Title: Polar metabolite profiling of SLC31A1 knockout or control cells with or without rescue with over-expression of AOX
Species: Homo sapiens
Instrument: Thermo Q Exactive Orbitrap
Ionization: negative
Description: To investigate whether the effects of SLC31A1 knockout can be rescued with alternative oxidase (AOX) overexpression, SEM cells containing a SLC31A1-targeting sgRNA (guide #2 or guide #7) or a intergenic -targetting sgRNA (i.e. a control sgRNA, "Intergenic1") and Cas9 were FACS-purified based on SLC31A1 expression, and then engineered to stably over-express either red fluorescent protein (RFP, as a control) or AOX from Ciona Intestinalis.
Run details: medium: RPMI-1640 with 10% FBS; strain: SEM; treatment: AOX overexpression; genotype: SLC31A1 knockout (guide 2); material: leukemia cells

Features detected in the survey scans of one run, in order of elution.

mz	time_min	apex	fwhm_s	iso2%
172.958	16.07	8.7e5	196	-
117.019	16.07	3.7e5	31	-
298.914	16.12	8.2e4	186	-
87.009	16.14	3.0e5	127	-
80.965	16.17	5.7e5	11	-
99.009	16.17	4.0e5	37	-
121.030	16.20	2.9e5	30	-
89.024	16.33	5.2e5	6	-
80.965	16.35	5.4e5	12	-
91.022	16.38	3.2e5	12	-
357.011	16.42	7.6e4	18	-
173.958	16.45	9.1e4	177	-
117.019	16.48	3.7e5	9	-
121.030	16.53	2.9e5	11	-
89.024	16.64	5.6e5	20	-
117.019	16.64	3.6e5	6	-
105.019	16.66	3.9e5	39	-
91.022	16.69	3.7e5	16	-
328.926	16.71	2.2e5	175	-
172.971	16.71	1.2e5	173	-
127.004	16.77	3.7e5	58	-
135.030	16.79	1.1e6	26	-
91.022	16.82	3.2e5	6	-
99.009	16.92	3.6e5	17	-
121.030	16.92	2.6e5	12	-
91.022	16.97	3.4e5	8	-
80.965	17.00	5.1e5	5	-
89.024	17.10	5.0e5	11	-
365.994	17.18	1.5e5	27	-
250.948	17.21	1.6e5	160	-
80.965	17.31	5.6e5	30	-
111.009	17.31	3.8e5	37	-
99.009	17.31	3.7e5	16	-
91.022	17.31	3.6e5	11	-
127.004	17.31	3.1e5	8	-
121.030	17.31	2.6e5	6	-
154.960	17.39	9.8e4	138	-
96.970	17.44	2.4e5	29	-
314.886	17.44	1.1e5	133	-
254.919	17.44	1.1e5	73	-
246.930	17.44	8.3e4	54	-
180.958	17.47	1.0e5	151	-
100.986	17.49	2.2e5	42	-
204.914	17.52	9.4e4	72	-
310.878	17.52	8.3e4	21	-
244.906	17.54	1.1e5	33	-
350.871	17.57	8.0e4	10	-
94.993	17.60	2.8e5	124	-
80.012	17.62	3.5e5	5	-
128.035	17.65	6.8e5	42	-
80.012	17.67	1.3e6	5	-
145.984	17.67	6.5e5	5	-
80.965	17.67	5.7e5	89	-
89.024	17.67	5.4e5	50	-
127.004	17.67	3.4e5	12	-
121.030	17.70	3.0e5	36	-
129.031	17.70	1.4e5	365	-
117.019	17.72	4.2e5	142	-
162.904	17.75	1.4e5	7	-
984.180	17.75	9.5e4	6	-
931.196	17.75	7.7e4	7	-
82.975	17.77	5.3e5	6	-
150.962	17.77	2.0e5	7	-
96.977	17.77	1.8e5	125	-
220.919	17.77	1.3e5	16	-
127.004	17.80	3.5e5	9	-
163.015	17.80	2.2e5	13	-
91.639	17.80	1.5e5	6	-
288.888	17.80	1.3e5	25	-
101.989	17.80	1.2e5	13	-
116.963	17.80	1.1e5	6	-
456.835	17.80	8.9e4	12	-
226.018	17.82	1.5e6	77	-
244.963	17.82	3.9e5	26	-
115.004	17.82	1.5e5	12	-
79.865	17.82	1.3e5	7	-
199.955	17.82	1.1e5	7	-
200.958	17.82	1.1e5	15	-
271.962	17.82	9.3e4	3	-
189.008	17.82	9.1e4	7	-
162.953	17.85	5.4e5	12	-
123.971	17.85	4.1e5	29	-
150.963	17.85	2.9e5	31	-
392.856	17.85	2.6e5	18	-
270.961	17.85	1.8e5	20	-
228.947	17.85	1.6e5	6	-
349.390	17.85	8.5e4	9	-
483.875	17.87	7.8e4	15	-
378.886	17.87	2.4e5	3	-
79.865	17.87	2.3e5	6	-
188.931	17.87	2.1e5	13	-
81.991	17.87	1.8e5	15	-
182.989	17.87	1.7e5	23	-
646.791	17.87	1.7e5	22	-
228.014	17.87	1.5e5	8	-
860.388	17.87	1.5e5	7	-
248.895	17.87	1.4e5	16	-
403.879	17.87	1.3e5	6	-
182.005	17.87	1.2e5	12	-
237.125	17.87	1.1e5	6	-
